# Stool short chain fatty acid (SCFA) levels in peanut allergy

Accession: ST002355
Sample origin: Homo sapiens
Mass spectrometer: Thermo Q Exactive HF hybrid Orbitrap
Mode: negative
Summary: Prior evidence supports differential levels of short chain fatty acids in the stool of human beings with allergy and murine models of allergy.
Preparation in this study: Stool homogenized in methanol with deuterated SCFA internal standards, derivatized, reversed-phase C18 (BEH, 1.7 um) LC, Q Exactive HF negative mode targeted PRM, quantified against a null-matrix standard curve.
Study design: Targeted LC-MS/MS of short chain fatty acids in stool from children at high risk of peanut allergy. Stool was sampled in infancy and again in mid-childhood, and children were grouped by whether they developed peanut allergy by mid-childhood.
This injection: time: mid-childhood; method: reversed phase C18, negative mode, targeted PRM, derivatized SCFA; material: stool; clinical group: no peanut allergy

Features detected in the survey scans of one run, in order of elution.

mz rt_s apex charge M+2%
213.0467 411 4.9e4 - -
234.7611 411 3.3e4 - -
232.7637 411 4.5e4 - -
313.9901 412 5.3e4 - -
281.0915 413 8.4e4 - -
337.9691 413 6.4e4 - -
313.0006 413 4.4e4 - -
170.0975 413 3.0e4 - -
358.0267 413 1.3e5 1 -
315.0295 413 7.3e4 - -
311.0811 413 4.3e4 - -
303.1359 413 3.9e4 - -
213.1035 413 4.6e7 1 1
249.0807 413 4.3e6 1 32
214.1008 413 5.2e5 1 -
259.1096 413 4.4e5 1 -
309.9948 413 3.4e5 1 66
327.0971 413 1.5e5 1 -
426.0143 413 1.1e5 1 -
427.2156 413 1.1e5 1 -
331.0400 413 5.2e4 - -
250.0715 413 5.1e4 - -
311.0717 413 4.4e4 - -
325.1175 413 4.0e4 - -
339.9656 413 3.6e4 - -
269.0055 413 3.0e4 - -
276.0997 414 8.6e5 1 2
463.1926 414 1.6e5 1 35
482.1277 414 6.7e4 1 45
311.0027 414 5.9e4 - -
347.9978 414 4.1e4 - -
230.7659 414 3.6e4 - -
180.9228 414 2.8e4 - -
212.0976 414 1.3e6 - -
248.0745 414 1.2e5 - -
250.0782 414 4.4e4 - -
320.0236 414 4.2e4 - -
305.0006 414 2.9e4 - -
259.0010 414 2.1e5 1 -
226.9945 414 1.7e5 - -
244.9852 414 1.4e5 - -
166.0137 414 8.9e4 - -
223.0193 414 8.3e4 - -
180.9886 414 6.6e4 - -
205.0289 414 5.2e4 - -
168.9885 414 4.9e4 - -
162.9815 414 4.6e4 - -
308.9979 414 3.5e4 - -
238.9943 414 3.1e4 - -
173.0223 414 2.8e4 - -
209.0696 415 3.9e4 - -
213.0487 415 2.7e5 1 -
209.0697 416 5.7e4 - -
244.0493 416 3.8e5 1 35
254.0781 416 3.5e4 - -
208.0723 416 4.9e6 1 1
440.1134 416 2.0e5 1 -
271.0685 416 1.1e5 1 -
304.9634 417 6.1e4 1 65
171.8309 418 5.5e4 - -
316.0938 420 5.3e4 1 -
207.8363 421 2.0e5 - -
173.8284 421 3.0e4 - -
267.8480 423 3.2e4 - -
171.8309 423 7.8e4 - -
169.8331 424 2.4e5 - -
257.8191 424 5.8e4 - -
261.8924 425 6.4e4 - -
287.0445 425 4.0e4 - -
319.0797 426 3.9e4 - -
167.8359 428 2.2e5 - -
263.8894 429 4.5e4 - -
409.0767 431 4.7e4 1 -
341.0891 431 8.2e5 1 1
387.0948 431 5.0e4 1 -
377.0659 431 7.0e4 1 33
266.0783 438 6.9e5 1 -
234.0519 438 2.0e5 1 -
362.9691 438 3.0e4 - -
302.0549 438 4.9e4 - -
329.0740 439 4.1e4 - -
260.0442 439 1.2e5 1 -
306.0497 439 8.4e4 1 -
203.1476 440 2.9e4 - -
255.8220 442 5.9e4 - -
192.9887 443 3.5e4 - -
296.1443 443 1.6e5 1 -
165.0184 446 4.1e4 - -
272.0348 447 2.5e5 1 5
321.1919 449 3.2e4 - -
445.1228 452 5.9e4 1 -
203.1476 453 6.4e4 1 -
220.0724 458 2.8e4 - -
228.9938 462 9.0e4 - -
241.0386 463 2.9e4 - -
287.0444 463 4.0e4 - -
182.9879 464 1.1e5 - -
220.0724 464 7.7e4 1 -
213.0151 466 3.0e4 - -
302.1821 468 4.9e4 1 -
284.0711 468 3.4e4 - -
252.0989 469 1.7e5 1 -
265.9258 469 1.6e5 1 14
201.1127 471 4.8e4 1 -
280.0939 472 5.0e4 - -
250.1024 472 3.0e4 - -
273.0631 472 2.8e4 - -
277.0466 476 7.1e4 1 -
173.9956 476 7.0e4 1 33
286.0834 476 5.3e4 1 -
300.0989 480 1.1e5 1 -
188.9974 481 4.0e4 - -
245.0015 481 4.7e4 - -
323.0012 481 3.9e4 - -
228.1253 482 5.5e4 - -
487.1986 482 3.3e5 1 31
323.9956 482 2.8e5 - -
291.0074 482 1.6e5 - -
360.0011 482 6.4e4 - -
332.0267 482 5.5e4 - -
351.9691 482 4.5e4 - -
323.0842 482 4.1e4 - -
370.0296 483 1.4e5 - -
327.0325 483 1.2e5 1 42
262.0814 483 1.0e5 - -
210.9995 483 7.8e4 - -
315.1390 483 4.7e4 - -
317.0040 483 3.7e4 - -
325.0036 483 3.6e4 - -
264.0781 483 3.2e4 - -
225.1068 483 8.6e7 1 1
261.0839 483 8.1e6 1 31
288.1029 483 1.2e6 1 -
226.1042 483 8.2e5 1 9
271.1128 483 7.3e5 1 -
321.9978 483 4.1e5 - -
451.2220 483 3.0e5 1 -
438.0172 483 1.4e5 1 -
343.0430 483 1.2e5 - -
349.9720 483 8.4e4 - -
323.0058 483 7.1e4 - -
216.0129 483 2.8e4 - -
224.1009 483 3.2e5 - -
293.0947 483 1.9e5 - -
339.1000 483 1.8e5 1 -
325.9931 483 7.6e4 - -
323.0747 483 7.5e4 - -
257.0053 483 4.8e4 - -
198.9993 483 3.9e4 - -
209.1118 483 3.6e4 - -
236.9987 483 3.1e4 - -
260.0776 483 3.0e4 - -
182.1006 483 2.8e4 - -
276.9916 484 1.4e5 - -
258.0649 484 5.0e4 - -
286.9960 484 4.0e4 - -
196.9837 484 3.5e4 - -
235.8614 484 2.8e4 - -
222.0883 484 6.3e5 1 -
296.1443 484 5.4e4 - -
261.8923 486 3.8e4 - -
167.8358 486 1.2e5 - -
215.8681 486 9.4e4 - -
209.8332 486 4.2e4 - -
257.8191 486 3.6e4 - -
265.8509 486 3.6e4 - -
207.8363 487 1.3e5 - -
169.8328 487 1.0e5 - -
255.8220 487 4.0e4 - -
171.8312 487 3.4e4 - -
229.1318 487 1.7e5 1 -
234.7612 487 2.9e4 - -
230.7660 487 3.3e4 - -
165.0184 488 3.6e4 - -
254.0604 489 9.8e4 - -
308.9979 489 1.6e5 - -
349.9720 489 6.4e4 - -
325.9931 489 6.3e4 - -
288.1029 489 1.2e6 1 -
321.9978 489 4.0e5 1 63
262.0814 489 6.0e4 - -
323.0841 489 4.7e4 - -
329.0278 489 4.1e4 - -
271.1127 490 7.5e5 1 -
293.0947 490 1.7e5 1 -
370.0296 490 1.6e5 - -
339.1000 490 1.6e5 1 -
343.0430 490 1.1e5 - -
327.0324 490 9.4e4 - -
323.0057 490 8.6e4 - -
325.0037 490 6.0e4 - -
360.0010 490 5.1e4 - -
165.0183 490 3.8e4 - -
225.1067 490 7.1e7 1 1
261.0838 490 6.5e6 1 33
451.2219 490 2.9e5 1 -
487.1986 490 2.8e5 1 32
438.0171 490 1.6e5 1 -
323.0748 490 5.3e4 - -
332.0267 490 5.1e4 - -
